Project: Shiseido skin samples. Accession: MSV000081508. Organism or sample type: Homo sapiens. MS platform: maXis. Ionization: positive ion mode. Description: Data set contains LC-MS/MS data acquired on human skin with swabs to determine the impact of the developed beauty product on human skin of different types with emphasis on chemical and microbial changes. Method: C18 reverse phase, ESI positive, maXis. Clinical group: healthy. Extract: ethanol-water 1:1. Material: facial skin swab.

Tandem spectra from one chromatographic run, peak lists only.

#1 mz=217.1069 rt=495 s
strong (>30%): 217.109
medium (5-30%): 216.089 216.120

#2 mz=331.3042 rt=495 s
strong (>30%): 75.033 149.058 162.908 179.144 207.127 240.919 241.276 259.135 268.868 276.893 312.875 313.301 314.321 331.303
medium (5-30%): 101.044 286.861 314.287 327.813 329.187

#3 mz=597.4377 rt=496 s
strong (>30%): 597.438
medium (5-30%): 148.051 288.005 310.352 326.878 333.192 362.861 377.212 391.201 458.754 470.741 479.346 525.750 533.216 562.081 563.840 578.733 579.703
weak (<5%): 391.737 512.316 535.185 537.449 569.459

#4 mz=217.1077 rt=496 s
strong (>30%): 217.106
medium (5-30%): 200.943

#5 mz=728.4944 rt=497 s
strong (>30%): 728.495
medium (5-30%): 101.076 119.106 204.101 244.099 255.160 260.188 261.141 314.205 365.333 392.803 505.343 530.382 562.377 590.691 591.036 604.410 610.441 613.891 648.710 654.695 659.902 666.653 690.760 697.459 726.506 726.891 726.940

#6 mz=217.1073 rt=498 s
strong (>30%): 217.107
medium (5-30%): 174.984 175.107 190.026 200.924

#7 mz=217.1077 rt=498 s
strong (>30%): 217.105
medium (5-30%): 175.122 200.924

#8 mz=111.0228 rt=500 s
strong (>30%): 88.005

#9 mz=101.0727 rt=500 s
strong (>30%): 101.072

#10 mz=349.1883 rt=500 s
strong (>30%): 349.183
medium (5-30%): 320.903

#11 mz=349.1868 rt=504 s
strong (>30%): 198.976 256.878 321.164 347.176 347.287
medium (5-30%): 249.068

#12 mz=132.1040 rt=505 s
strong (>30%): 100.012 117.523
medium (5-30%): 116.853

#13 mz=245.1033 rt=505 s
strong (>30%): 245.102
medium (5-30%): 186.104 202.137

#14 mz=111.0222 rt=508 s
strong (>30%): 100.019

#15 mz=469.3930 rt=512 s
strong (>30%): 469.389
medium (5-30%): 267.873 284.816 349.240 360.852 374.862 400.820 422.778 443.996
weak (<5%): 237.112 284.847 300.830 320.930 378.793 405.015 440.808 450.741

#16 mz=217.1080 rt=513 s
strong (>30%): 217.105
medium (5-30%): 90.989 153.938 200.930

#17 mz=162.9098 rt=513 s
strong (>30%): 119.073

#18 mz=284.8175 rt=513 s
strong (>30%): 201.057 215.885 222.909 252.921 253.900 283.174 284.814
medium (5-30%): 97.099

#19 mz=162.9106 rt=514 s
strong (>30%): 117.957 162.908
medium (5-30%): 116.959 121.062 135.969

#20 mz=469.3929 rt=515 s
strong (>30%): 270.248 469.392
medium (5-30%): 218.940 227.194 249.156 271.250 288.261 289.260 298.280 303.815 345.814 358.265 413.320 421.791 423.796 440.841 450.457 452.364 452.414 466.445 467.851
weak (<5%): 326.353 450.422

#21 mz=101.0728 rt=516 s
strong (>30%): 101.071
medium (5-30%): 83.054

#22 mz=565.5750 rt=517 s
strong (>30%): 281.295 282.279 309.325 310.316 327.341
medium (5-30%): 155.962 283.283 284.287 299.308 301.295 310.188 311.314 311.339 329.187 330.718 344.850 389.217 395.742 416.951 426.821 444.731 482.776 500.794 522.825 563.404 563.491

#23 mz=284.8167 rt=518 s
strong (>30%): 103.075 126.072 194.865 224.119 239.155 240.916 263.892 267.144 283.124

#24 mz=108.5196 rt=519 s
strong (>30%): 95.511

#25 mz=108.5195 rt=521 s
strong (>30%): 107.965

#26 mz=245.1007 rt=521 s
strong (>30%): 245.101
medium (5-30%): 201.059 216.115 217.083

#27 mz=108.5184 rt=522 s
strong (>30%): 99.517

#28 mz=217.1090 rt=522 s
strong (>30%): 217.106
medium (5-30%): 160.093 200.923

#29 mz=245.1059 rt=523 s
strong (>30%): 243.098

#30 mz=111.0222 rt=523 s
strong (>30%): 79.995 109.021

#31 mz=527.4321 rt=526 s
strong (>30%): 527.429
medium (5-30%): 115.080 190.902 219.938 267.140 284.231 325.263 358.200 375.196 420.265 425.304 510.977 525.418
weak (<5%): 88.966 191.900 196.043 344.775 357.020 362.826 378.753 438.824 456.307 505.993 521.659

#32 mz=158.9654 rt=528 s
strong (>30%): 90.976

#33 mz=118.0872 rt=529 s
strong (>30%): 118.088

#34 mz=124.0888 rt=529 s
strong (>30%): 124.087
weak (<5%): 97.074

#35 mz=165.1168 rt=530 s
strong (>30%): 83.063 124.089 149.070 149.084 165.114

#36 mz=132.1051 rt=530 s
strong (>30%): 90.513 99.509 108.519 109.515 117.969 124.964
medium (5-30%): 91.175 91.191 91.762 103.695 110.365

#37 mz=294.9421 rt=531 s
strong (>30%): 158.965
medium (5-30%): 90.976 226.948 236.088 293.135

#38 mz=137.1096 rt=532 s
strong (>30%): 119.955 137.106

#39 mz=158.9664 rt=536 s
strong (>30%): 90.976

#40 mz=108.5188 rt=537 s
strong (>30%): 108.081

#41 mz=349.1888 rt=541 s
strong (>30%): 349.189
medium (5-30%): 123.078 289.107

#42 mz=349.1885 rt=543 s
strong (>30%): 349.184
medium (5-30%): 146.949 147.013 163.908

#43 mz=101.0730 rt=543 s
strong (>30%): 101.072

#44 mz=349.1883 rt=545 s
strong (>30%): 349.186
medium (5-30%): 222.902 260.205 284.818 347.195

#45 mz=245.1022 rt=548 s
strong (>30%): 245.101
medium (5-30%): 86.106 165.011 206.147

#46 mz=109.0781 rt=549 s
strong (>30%): 109.076

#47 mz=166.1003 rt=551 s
strong (>30%): 166.099
medium (5-30%): 95.058 124.087 125.082 126.107 138.075

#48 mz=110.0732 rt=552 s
strong (>30%): 108.518 110.073

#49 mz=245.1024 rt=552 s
strong (>30%): 245.105
medium (5-30%): 107.952 124.086 148.168 176.069 203.126 209.223

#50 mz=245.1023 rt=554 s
strong (>30%): 245.099
medium (5-30%): 90.979 158.962 204.993 228.897 230.117

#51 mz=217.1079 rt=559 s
strong (>30%): 217.105
medium (5-30%): 80.946 178.122 191.080
